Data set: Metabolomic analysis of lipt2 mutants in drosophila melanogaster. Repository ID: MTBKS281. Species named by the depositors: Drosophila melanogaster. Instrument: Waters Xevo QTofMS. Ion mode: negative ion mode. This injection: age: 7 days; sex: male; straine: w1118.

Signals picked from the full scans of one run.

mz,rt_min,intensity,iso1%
185.081,11.92,1.3e1,-
315.229,11.92,8.1e0,-
241.103,11.93,2.5e1,-
200.099,11.93,1.7e1,-
197.809,11.93,1.2e1,-
161.083,11.93,5.1e0,-
108.903,11.95,2.4e1,-
142.022,11.95,2.3e1,-
130.944,11.95,2.2e1,-
301.113,11.95,1.2e1,-
74.942,11.95,1.0e1,-
99.046,11.95,7.1e0,-
219.047,11.95,7.1e0,-
143.032,11.96,2.1e1,-
143.974,11.96,4.1e0,-
100.932,11.97,1.7e1,-
129.016,11.97,8.9e0,-
144.973,11.98,1.5e1,-
128.008,11.98,7.1e0,-
157.990,11.99,2.6e1,-
134.945,11.99,1.4e1,-
851.386,11.99,7.1e0,-
173.088,11.99,6.1e0,-
815.433,12.02,2.9e1,55
217.048,12.02,2.4e1,-
814.451,12.02,1.6e1,-
169.051,12.02,1.3e1,-
187.098,12.02,9.1e0,-
201.104,12.02,6.6e0,-
181.070,12.03,2.8e1,-
112.899,12.03,6.1e0,-
338.926,12.03,4.1e0,-
240.954,12.03,4.1e0,-
157.087,12.04,2.4e1,-
153.022,12.04,9.1e0,-
117.021,12.04,8.2e0,-
94.922,12.04,5.1e0,-
231.086,12.04,3.0e0,-
80.978,12.04,3.0e0,-
200.099,12.05,2.0e1,-
191.090,12.05,8.1e0,-
172.100,12.05,5.1e0,-
120.929,12.06,9.1e0,-
119.035,12.07,2.4e1,-
194.115,12.07,2.2e1,-
114.051,12.07,6.1e0,-
60.021,12.09,7.3e0,-
217.050,12.10,2.4e1,-
202.101,12.10,2.0e1,-
96.964,12.10,8.1e0,-
99.050,12.10,7.3e0,-
182.991,12.10,5.1e0,-
121.026,12.10,5.1e0,-
130.946,12.11,2.2e1,14
94.928,12.11,7.1e0,-
298.134,12.11,2.0e0,-
200.103,12.13,1.8e1,-
239.093,12.13,1.2e1,-
296.199,12.13,3.0e0,-
111.080,12.14,1.1e1,-
74.939,12.14,8.1e0,-
112.894,12.14,6.1e0,-
118.929,12.16,2.1e1,-
225.073,12.16,8.3e0,-
94.922,12.16,7.7e0,-
146.055,12.18,5.1e0,-
142.024,12.19,2.8e1,-
99.044,12.19,4.1e0,-
209.011,12.19,3.0e0,-
103.039,12.20,3.0e0,-
145.529,12.20,2.0e0,-
129.090,12.21,8.1e0,-
117.023,12.21,6.4e0,-
110.901,12.23,2.1e1,-
143.980,12.23,7.1e0,-
118.932,12.24,1.9e1,-
184.061,12.24,9.1e0,-
191.093,12.24,9.1e0,-
271.019,12.24,4.1e0,-
118.973,12.26,1.1e1,-
272.118,12.26,8.1e0,-
197.818,12.26,5.1e0,-
101.025,12.27,8.1e0,-
121.033,12.27,6.1e0,-
105.018,12.27,3.0e0,-
410.906,12.27,3.0e0,-
321.008,12.28,3.0e0,-
143.031,12.30,1.7e1,-
89.022,12.30,1.5e1,-
157.994,12.31,3.0e1,-
144.972,12.31,1.4e1,-
145.054,12.31,6.1e0,-
203.096,12.31,2.0e0,-
169.050,12.32,9.1e0,-
121.029,12.32,6.1e0,-
159.992,12.32,3.0e0,-
130.946,12.33,1.6e1,-
125.046,12.33,1.2e1,-
60.021,12.33,9.1e0,-
173.078,12.33,4.1e0,-
266.135,12.33,2.0e0,-
87.009,12.35,1.3e1,-
175.043,12.35,7.1e0,-
155.069,12.37,2.0e1,-
134.945,12.38,1.4e1,-
318.863,12.38,1.1e1,-
240.998,12.38,3.0e0,-
420.938,12.38,3.0e0,-
61.017,12.38,2.0e0,-
111.026,12.39,2.0e0,-
88.046,12.40,5.1e0,-
377.096,12.40,2.0e0,-
195.812,12.41,1.3e1,-
120.930,12.41,8.1e0,-
91.004,12.41,5.1e0,-
224.129,12.42,1.4e1,-
202.093,12.42,1.2e1,-
219.047,12.42,1.1e1,-
256.114,12.44,9.3e0,-
169.042,12.44,7.1e0,-
199.806,12.44,5.1e0,-
114.055,12.44,5.1e0,-
117.016,12.46,6.1e0,-
170.086,12.47,1.6e1,-
130.945,12.47,1.6e1,-
131.947,12.47,4.1e0,-
61.027,12.47,3.0e0,-
224.971,12.48,7.1e0,-
102.956,12.49,1.5e1,-
182.076,12.49,3.0e0,-
182.996,12.51,1.3e1,-
87.044,12.51,1.2e1,-
353.949,12.51,2.0e0,-
132.945,12.52,2.6e1,-
117.021,12.52,6.1e0,-
74.943,12.53,9.1e0,-
94.922,12.53,6.1e0,-
227.076,12.53,5.1e0,-
209.082,12.54,1.7e1,-
118.970,12.54,1.0e1,-
274.167,12.55,2.2e1,-
288.184,12.55,1.3e1,-
124.053,12.55,2.0e0,-
100.932,12.56,1.5e1,-
129.016,12.58,5.1e0,-
147.064,12.58,5.1e0,-
217.050,12.60,2.7e1,-
87.008,12.60,1.0e1,-
96.050,12.61,2.0e0,-
219.047,12.62,7.1e0,-
118.931,12.63,2.2e1,-
254.969,12.63,7.1e0,-
282.132,12.63,4.1e0,-
87.049,12.65,8.1e0,-
144.976,12.66,1.5e1,-
91.001,12.66,6.1e0,-
110.899,12.67,2.0e1,-
120.928,12.67,1.4e1,-
145.089,12.68,1.5e1,-
157.996,12.69,2.8e1,-
313.219,12.70,1.9e1,-
199.143,12.70,1.5e1,-
94.929,12.70,9.1e0,-
111.086,12.70,4.8e0,-
132.942,12.72,2.1e1,-
199.148,12.72,1.7e1,-
92.928,12.72,1.1e1,-
351.189,12.72,8.5e0,-
188.044,12.72,4.1e0,-
87.046,12.73,1.2e1,-
103.042,12.73,6.1e0,-
96.964,12.73,5.4e0,-
115.029,12.73,4.1e0,-
60.018,12.74,1.2e1,-
203.096,12.74,4.1e0,-
280.132,12.75,9.1e0,-
273.112,12.75,5.1e0,-
143.071,12.75,4.1e0,-
113.093,12.75,2.0e0,-
175.095,12.76,8.1e0,-
210.968,12.76,3.0e0,-
169.050,12.77,8.6e0,-
352.951,12.77,8.1e0,-
315.243,12.77,6.1e0,-
89.023,12.79,1.9e1,-
120.923,12.79,9.1e0,-
111.081,12.79,7.1e0,-
122.092,12.79,7.1e0,-
128.009,12.79,6.2e0,-
244.149,12.80,1.1e1,-
87.043,12.80,1.0e1,-
202.098,12.81,1.3e1,-
74.939,12.81,1.1e1,-
168.106,12.82,2.7e1,-
103.034,12.82,6.1e0,-
115.077,12.82,4.1e0,-
194.126,12.82,3.0e0,-
224.979,12.83,6.1e0,-
121.035,12.83,4.1e0,-
130.949,12.84,1.6e1,-
